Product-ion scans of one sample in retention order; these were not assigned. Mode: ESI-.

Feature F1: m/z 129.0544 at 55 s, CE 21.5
57.0329 26
61.9867 18
67.0173 22
81.0898 12
101.0592 18
129.0542 100

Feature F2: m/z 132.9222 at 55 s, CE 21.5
100.9322 6
115.9193 100
116.9195 5
132.9221 20

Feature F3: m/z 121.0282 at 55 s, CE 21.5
61.9867 1
70.6556 1
121.0281 100

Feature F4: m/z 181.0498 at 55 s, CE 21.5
112.9842 100
149.0233 4
179.0339 4
181.0497 51

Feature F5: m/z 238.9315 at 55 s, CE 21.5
94.9236 8
96.9207 4
102.9554 100
112.9841 9
151.1120 4
167.1069 4
195.1383 10
207.0292 7

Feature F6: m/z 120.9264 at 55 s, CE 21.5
70.9086 100

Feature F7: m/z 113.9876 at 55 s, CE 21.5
68.9942 100
69.9975 72
97.9299 32
99.1354 6
113.9876 19

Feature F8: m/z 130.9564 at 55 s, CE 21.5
57.0330 8
59.0122 10
59.0484 7
60.0282 7
83.9935 6
85.0643 35
87.0436 51
98.9377 9
99.9244 17
100.9319 22
113.0230 9
113.9248 100
115.9192 52

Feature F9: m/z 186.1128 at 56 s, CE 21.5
102.9554 27
110.8976 4
112.8951 2
125.0958 74
127.8883 3
129.0544 6
139.8882 3
141.9037 3
142.0945 2
169.0862 3
186.1127 100

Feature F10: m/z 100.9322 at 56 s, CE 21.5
66.9324 1
84.1114 1
100.9321 100

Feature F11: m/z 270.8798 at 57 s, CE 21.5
92.9267 2
94.9236 5
99.0071 7
102.9554 100
111.0072 3
112.9842 22
118.9294 12
128.9585 3
129.0181 14
152.8826 3
173.0082 14
191.0192 2
210.9828 2
227.0715 4
233.0661 13

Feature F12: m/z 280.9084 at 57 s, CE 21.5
112.9842 100
128.9583 14
163.0028 26

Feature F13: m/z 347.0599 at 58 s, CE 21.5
68.9942 7
102.9551 3
112.9842 100
147.0442 2
173.0082 2
173.0809 11
301.1657 2

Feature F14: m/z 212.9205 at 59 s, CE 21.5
59.0122 8
87.0075 4
111.0431 6
115.0748 12
125.0957 19
128.9583 99
129.0544 44
129.0808 4
129.0901 5
141.0908 18
145.0489 10
145.0858 21
151.0754 21
151.1117 26
153.0549 8
156.0052 10
167.0317 5
167.1069 10
168.1094 4
168.9883 19
169.0865 34
169.1232 61
171.0651 69
185.0811 8
185.1176 13
195.0657 12
195.1016 31
197.9909 100

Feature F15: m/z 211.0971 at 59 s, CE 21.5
139.1113 2
167.1067 100
193.0862 3
211.0968 45

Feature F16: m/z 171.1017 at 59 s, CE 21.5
59.0122 1
83.0123 1
99.0800 2
102.9554 10
109.0646 1
111.0800 1
112.9843 1
115.9195 1
125.0959 1
127.0751 28
127.1114 4
128.0784 1
143.0706 1
153.0907 2
171.1017 100

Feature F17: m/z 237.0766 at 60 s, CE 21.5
70.8926 1
75.0072 1
89.0591 1
92.9266 1
93.0330 3
94.9235 1
121.0282 1
133.0281 2
136.0151 2
147.0805 1
149.0233 2
150.0314 1
151.0388 2
165.0910 1
169.0856 1
193.0867 1
193.1223 1
194.0812 1
201.1123 1
237.0765 100

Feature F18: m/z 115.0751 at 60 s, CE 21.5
58.0044 3
59.0124 1
68.9942 7
71.0122 2
71.0487 7
97.0279 2
97.9300 2
99.0436 20
99.9243 34
101.0593 3
102.9874 1
115.0750 100

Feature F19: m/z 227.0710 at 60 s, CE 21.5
59.0122 1
60.9915 1
72.9915 11
85.0278 1
93.0328 3
99.0073 2
101.0592 1
111.0069 1
115.9186 1
121.0281 7
129.0178 1
129.0549 1
137.0958 2
139.1116 12
155.1060 1
158.9771 3
159.1014 1
165.0911 3
165.1270 2
167.0701 1
173.0073 1
181.0856 2
183.1017 9
183.1380 6
199.1338 1
209.0812 2
209.1175 3
227.0698 100

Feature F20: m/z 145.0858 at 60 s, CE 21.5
59.0123 9
83.0488 6
99.0435 2
99.0800 66
99.9242 4
100.0833 1
100.9321 20
101.0593 33
101.9324 2
115.0752 4
115.9193 58
116.9193 5
116.9269 2
127.0391 1
127.0499 2
127.0751 4
145.0858 100

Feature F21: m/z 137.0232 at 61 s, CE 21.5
93.0331 2
108.0202 1
109.0281 1
137.0231 100

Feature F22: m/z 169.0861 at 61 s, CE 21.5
71.0487 4
97.0643 4
123.0802 3
125.0958 100
126.0992 2
169.0860 35

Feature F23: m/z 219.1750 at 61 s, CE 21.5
57.0331 1
85.0280 1
99.0073 4
111.0074 2
112.9867 2
129.0180 6
142.9973 1
173.0082 2
173.1176 1
219.1749 100

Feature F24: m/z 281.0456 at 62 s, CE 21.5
70.0625 1
163.0025 1
281.0455 100

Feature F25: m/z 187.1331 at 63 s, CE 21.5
125.0958 100
126.0992 4
129.0544 5
129.0905 2
143.1066 10
169.0861 9
169.1226 3
187.1325 46

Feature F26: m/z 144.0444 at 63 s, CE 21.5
59.0122 2
83.0487 3
99.0801 16
100.9322 24
101.0594 5
115.9193 66
116.9272 2
144.0443 100

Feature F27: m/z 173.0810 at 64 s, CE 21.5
57.0331 10
59.0123 59
69.0330 2
71.0123 4
71.0486 2
73.0279 3
85.0281 2
87.0437 3
89.0230 1
99.0074 5
99.9243 2
101.0594 2
111.0802 16
112.9867 5
113.0592 2
114.0183 2
115.0751 3
116.9269 1
127.1115 26
129.0908 15
129.1271 2
131.0810 3
142.9975 5
143.1070 3
155.0704 5
155.1067 13
171.1015 4
173.0811 100

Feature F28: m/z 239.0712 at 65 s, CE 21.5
83.0122 4
93.0330 27
117.0331 1
139.0754 1
151.1116 5
167.1064 5
177.1276 1
195.0836 1
195.1016 2
195.1382 38
207.0297 1
211.0963 3
211.1689 1
221.1179 2
223.0274 2
239.0710 100

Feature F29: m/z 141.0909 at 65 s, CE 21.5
99.0800 6
110.8602 1
141.0909 100

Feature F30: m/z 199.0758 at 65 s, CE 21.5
59.0120 1
93.0331 36
96.9248 1
99.0073 1
101.0593 3
110.9414 3
111.0802 1
127.1115 1
137.0959 2
142.0625 1
153.0908 1
155.1067 21
156.8935 2
181.0860 2
199.0757 100

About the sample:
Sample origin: Solanum lycopersicum
Instrument: Thermo Q Exactive Plus Orbitrap
Preparation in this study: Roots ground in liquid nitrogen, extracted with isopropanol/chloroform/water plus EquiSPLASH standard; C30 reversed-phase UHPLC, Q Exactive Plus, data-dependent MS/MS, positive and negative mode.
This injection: extract: isopropanol/chloroform/methanol lipid extraction; treatment: hypoxia (48 h waterlogging); strain: Moneymaker; method: C30 reversed phase, negative mode; material: roots
Data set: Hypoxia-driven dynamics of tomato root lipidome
